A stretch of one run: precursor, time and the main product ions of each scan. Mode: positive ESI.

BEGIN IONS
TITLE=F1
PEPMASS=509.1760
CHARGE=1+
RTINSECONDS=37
103.0554 4
112.1137 1
120.0810 100
121.0859 10
129.1402 2
131.0508 2
144.0819 2
149.0604 1
155.1199 1
160.0768 3
164.0342 20
165.0399 1
166.0863 91
167.0899 13
182.0325 2
182.0475 7
228.0355 2
234.9919 1
265.0896 2
266.2008 1
335.1236 2
493.2827 10
END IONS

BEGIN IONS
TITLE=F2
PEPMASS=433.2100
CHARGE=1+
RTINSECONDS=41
83.0507 8
86.0976 3
101.0612 2
111.0458 14
127.0766 3
129.0560 4
144.0827 21
150.0561 2
155.0703 100
156.0739 13
163.0407 3
164.0354 3
173.0808 22
191.0707 18
208.0643 3
217.1073 18
219.0203 3
263.0110 3
307.0530 3
389.1876 9
401.8473 2
433.2066 42
END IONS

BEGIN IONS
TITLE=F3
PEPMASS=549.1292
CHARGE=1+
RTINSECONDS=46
143.0208 17
144.0808 55
157.0346 22
161.0296 17
173.0661 22
175.0475 16
185.0317 11
188.0733 39
191.0796 18
203.0431 15
215.0766 23
275.0975 38
276.1044 11
293.1082 100
294.1099 31
295.1111 14
309.0914 17
317.1078 42
318.1164 14
335.1189 65
336.1201 23
361.0985 18
END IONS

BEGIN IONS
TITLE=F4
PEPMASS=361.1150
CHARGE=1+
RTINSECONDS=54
85.0289 5
97.0288 3
127.0390 2
136.0393 11
144.0808 2
145.0498 2
164.0341 100
165.0377 10
182.0448 31
183.0485 3
256.0126 1
275.1102 3
280.0124 2
282.0449 3
298.0227 2
317.1205 18
318.1235 3
361.1106 35
END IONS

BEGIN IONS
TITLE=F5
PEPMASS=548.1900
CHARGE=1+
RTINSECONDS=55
118.0663 1
144.0808 37
145.0857 2
146.0600 24
147.0652 2
158.1189 1
159.0925 2
161.1091 5
164.0366 4
175.0886 5
188.0706 100
189.0739 12
205.0971 33
206.0488 5
206.1036 5
297.1267 1
END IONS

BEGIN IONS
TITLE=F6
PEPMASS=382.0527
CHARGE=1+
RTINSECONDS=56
85.0295 3
104.9934 9
127.0411 3
144.0823 8
147.0062 3
163.0405 3
185.0450 10
207.0310 2
213.0265 12
221.0166 10
223.0290 100
230.8779 2
239.0264 5
240.7749 2
241.0393 20
257.0995 16
297.0966 11
339.1064 3
END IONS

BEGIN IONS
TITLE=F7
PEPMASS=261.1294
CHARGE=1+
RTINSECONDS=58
84.0461 31
85.0296 6
86.0615 6
86.0981 100
87.0457 6
95.0503 12
97.0301 6
109.0302 9
111.0453 6
113.0615 40
114.0569 19
129.0559 6
130.0520 32
132.1040 75
150.0783 23
155.0727 29
157.0781 11
158.9991 8
173.0826 6
198.1148 11
212.0428 5
244.1207 8
END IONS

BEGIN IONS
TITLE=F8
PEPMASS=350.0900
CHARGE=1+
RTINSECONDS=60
144.0809 100
145.0855 9
161.1089 8
163.0405 7
175.0887 4
185.0442 8
188.0346 21
END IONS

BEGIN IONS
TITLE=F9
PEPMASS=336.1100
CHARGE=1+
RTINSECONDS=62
85.0296 3
95.0874 2
130.0665 3
144.0809 27
145.0855 3
146.0615 8
161.1092 3
163.0390 34
184.2294 2
185.0439 3
305.0154 3
336.1052 100
END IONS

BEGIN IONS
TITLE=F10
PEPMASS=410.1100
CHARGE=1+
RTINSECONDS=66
86.0037 2
97.0301 2
132.1763 2
144.0824 7
185.0451 8
188.0725 3
194.0782 2
195.2440 2
248.0526 30
268.7972 2
379.3635 2
410.1061 100
END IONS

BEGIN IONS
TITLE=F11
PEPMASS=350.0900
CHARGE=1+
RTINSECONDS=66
85.0299 5
91.8736 4
107.8677 4
130.0662 5
144.0808 100
145.0862 9
161.1087 7
163.0409 25
185.0446 17
188.0318 30
279.0785 14
321.0906 7
335.3772 4
END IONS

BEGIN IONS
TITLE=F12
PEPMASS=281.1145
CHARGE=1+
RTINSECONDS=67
84.0453 1
84.9611 1
88.0408 1
89.0610 2
102.0565 8
120.0668 1
120.0824 2
134.0603 1
136.0619 11
162.0431 9
163.0411 2
166.0886 2
180.0655 100
181.0688 14
235.1483 6
281.1180 57
END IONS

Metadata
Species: Zea mays
Instrument: Q-Exactive
Method: Q-Exactive LC-MS/MS
Health: infected
Title: 3D-Maize I
Keywords: Maize, Metabolomics, LC-MS/MS
Accession: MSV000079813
